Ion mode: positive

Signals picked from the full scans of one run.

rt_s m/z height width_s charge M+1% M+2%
42 151.035 1.5e2 5 - - -
43 110.001 8.1e2 4 - - -
43 223.979 6.0e2 4 - - -
43 182.957 5.1e2 4 - - -
43 640.832 4.7e2 4 - - -
43 638.832 4.1e2 4 - - -
43 641.825 3.8e2 3 - - -
43 254.932 3.8e2 4 - - -
43 639.832 3.8e2 4 - - -
43 671.782 3.6e2 4 1 54 46
43 111.011 3.6e2 5 - - -
43 669.783 3.6e2 4 - - -
43 670.786 3.3e2 4 - - -
43 642.822 3.1e2 4 1 58 -
43 382.906 3.0e2 4 - - -
43 224.984 2.5e2 3 - - -
43 184.957 2.3e2 4 1 16 -
43 384.905 2.1e2 4 - - -
43 415.853 1.6e2 4 - - -
43 299.887 1.5e2 4 - - -
43 201.970 1.3e2 4 - - -
43 255.933 1.2e2 3 - - -
43 524.869 1.1e2 4 - - -
43 410.898 1.1e2 4 - - -
43 526.867 1.1e2 4 - - -
43 270.937 9.8e1 4 - - -
43 555.818 9.6e1 4 - - -
43 200.967 4.0e2 3 - - -
43 112.008 3.6e2 5 1 5 -
43 413.858 2.7e2 4 - - -
43 225.980 2.5e2 4 1 22 -
43 268.937 1.9e2 4 - - -
43 114.991 1.8e2 4 - - -
43 383.909 1.7e2 4 - - -
43 202.967 1.6e2 4 1 19 -
43 128.022 1.5e2 5 - - -
43 112.972 1.5e2 5 - - -
43 414.858 1.5e2 4 - - -
43 702.735 1.4e2 3 - - -
43 231.919 1.4e2 4 1 27 -
43 527.842 1.0e2 3 - - -
43 612.840 1.0e2 3 - - -
43 441.845 9.7e1 3 - - -
43 674.773 9.1e1 4 - - -
44 213.908 4.1e2 4 1 26 -
44 140.962 3.6e2 5 - - -
44 183.961 2.0e2 3 - - -
44 128.023 1.4e2 5 - - -
44 444.801 1.2e2 4 - - -
44 613.824 9.3e1 4 - - -
44 244.864 8.5e1 4 - - -
46 322.849 5.1e2 2 - - -
47 274.863 3.3e2 3 - - -
47 526.718 2.9e2 3 - - -
47 528.716 1.4e2 3 - - -
47 632.601 2.9e2 2 - - -
47 716.555 2.6e2 3 - - -
47 460.737 2.3e2 4 - - -
47 718.552 2.1e2 2 - - -
47 548.651 2.0e2 2 - - -
47 700.579 1.9e2 2 - - -
47 634.603 1.8e2 2 - - -
48 290.831 2.8e3 3 - - -
48 206.875 1.6e3 3 - - -
48 122.925 1.0e3 3 - - -
48 292.833 9.4e2 3 - - -
48 542.691 6.9e2 3 - - -
48 458.739 6.0e2 3 - - -
48 208.879 5.5e2 3 - - -
48 544.692 3.8e2 3 - - -
48 124.925 2.2e2 3 - - -
48 358.816 9.0e1 3 - - -
49 112.899 5.3e2 2 - - -
49 222.983 3.0e2 2 - - -
49 204.865 2.9e2 3 - - -
50 185.030 4.5e2 4 - - -
50 222.023 2.3e2 3 - - -
50 171.013 1.9e2 3 - - -
50 105.114 1.3e2 3 - - -
51 130.049 4.7e2 4 1 13 -
51 186.015 1.7e2 2 - - -
51 174.891 1.5e2 5 - - -
51 258.100 1.3e2 3 - - -
51 305.121 1.1e2 3 - - -
51 148.057 5.7e2 6 - - -
51 102.059 1.8e2 3 - - -
52 104.074 1.6e2 3 - - -
53 219.020 2.2e2 5 - - -
53 455.083 1.2e3 3 1 19 -
53 564.173 1.1e2 3 - - -
54 138.055 3.2e2 3 - - -
54 293.047 1.1e3 2 - - -
55 247.036 1.3e2 9 - - -
55 489.158 3.5e2 3 - - -
55 147.077 2.2e2 4 - - -
56 348.048 1.1e3 3 1 19 -
56 543.089 9.0e2 3 1 21 -
56 276.106 5.0e2 3 - - -
56 335.047 4.1e2 2 - - -
56 325.094 3.7e2 3 - - -
56 343.108 1.9e2 3 - - -
56 127.041 1.9e2 3 - - -
56 325.025 1.7e2 2 - - -
56 503.175 1.7e2 3 1 31 -
56 161.091 1.4e2 3 - - -
56 145.051 1.3e2 3 - - -
56 666.127 1.3e2 3 - - -
56 123.058 1.2e2 3 - - -
56 163.061 9.6e1 3 - - -
56 381.038 3.4e3 3 - - -
56 383.055 8.9e2 5 - - -
56 723.134 4.7e2 3 1 33 -
56 514.088 1.3e2 2 - - -
56 643.119 1.2e2 3 - - -
56 476.132 1.2e2 4 1 22 -
56 265.005 8.8e1 4 - - -
56 136.065 8.6e1 2 - - -
56 738.097 8.6e1 5 - - -
56 264.010 8.4e1 7 - - -
57 382.054 1.1e3 4 - - -
57 263.002 6.8e2 5 - - -
57 365.083 6.1e2 4 1 16 -
57 673.124 1.2e2 3 1 34 -
57 460.173 2.1e2 4 - - -
58 277.019 2.9e2 5 - - -
58 516.968 1.6e2 7 - - -
58 859.049 1.1e2 6 1 35 -
58 118.088 2.8e2 4 - - -
59 242.980 5.4e2 3 - - -
59 280.935 1.3e2 3 - - -
74 276.107 9.8e1 3 - - -
80 118.088 2.6e2 3 - - -
80 161.091 9.1e1 3 - - -
80 348.047 9.5e2 3 1 16 -
85 133.034 1.2e2 6 - - -
86 150.058 1.9e2 6 - - -
89 169.011 2.7e2 4 - - -
89 449.944 9.0e1 4 - - -
89 113.027 9.5e1 3 - - -
89 227.010 9.0e1 4 - - -
90 129.019 2.8e2 4 - - -
90 437.946 2.7e2 4 - - -
90 438.952 2.5e2 4 - - -
90 139.002 2.4e2 5 - - -
90 337.577 1.4e2 4 2 69 -
91 337.068 4.7e2 3 1 21 -
91 393.960 3.3e2 5 1 19 -
91 408.995 1.3e2 5 - - -
91 230.983 9.9e1 5 - - -
91 111.012 9.4e1 4 - - -
108 322.068 3.8e2 3 2 31 -
108 643.121 2.3e2 3 1 29 -
109 332.120 1.6e2 4 - - -
110 113.037 1.0e2 4 - - -
113 182.073 7.2e2 5 1 16 -
113 165.050 4.5e2 5 - - -
113 613.110 2.9e2 3 - - -
113 307.064 2.9e2 4 2 27 -
113 136.075 2.7e2 5 - - -
113 101.027 1.7e2 5 - - -
113 147.046 1.4e2 5 - - -
113 123.047 9.2e1 5 - - -
113 407.975 9.1e1 4 - - -
117 348.053 3.0e2 3 - - -
119 269.096 4.6e2 3 - - -
119 136.061 3.7e2 2 1 10 -
123 133.107 1.0e2 5 - - -
126 346.094 1.1e2 4 - - -
130 229.145 1.4e2 6 - - -
131 261.133 1.2e2 2 - - -
132 568.089 1.0e2 4 - - -
148 247.123 9.1e1 4 - - -
153 167.087 2.3e2 4 1 11 -
153 131.051 1.1e2 3 - - -
156 368.080 1.4e2 3 - - -
159 203.134 9.6e1 3 - - -
162 220.110 4.5e2 3 - - -
164 219.128 2.3e2 4 - - -
166 219.045 1.3e2 3 - - -
171 203.134 1.5e2 3 - - -
175 474.140 6.4e2 3 1 32 -
176 319.124 1.1e2 4 - - -
183 158.961 9.1e1 67 - - -
185 231.166 1.0e2 3 - - -
185 231.161 8.9e1 4 - - -
186 229.148 9.8e1 7 - - -
188 448.163 8.8e2 3 1 23 -
192 205.090 5.0e2 3 1 15 2
192 189.068 2.2e2 3 - - -
192 593.155 1.8e2 3 - - -
194 307.154 1.8e2 4 1 17 -
195 561.201 3.3e2 3 1 31 -
196 158.963 8.4e1 5 - - -
198 449.078 2.9e2 7 1 22 -
198 338.067 2.0e2 3 - - -
201 231.162 3.1e2 3 - - -
201 595.121 2.0e2 7 1 35 -
202 599.116 1.0e2 6 - - -
208 787.166 1.0e2 2 - - -
210 611.116 2.2e2 4 - - -
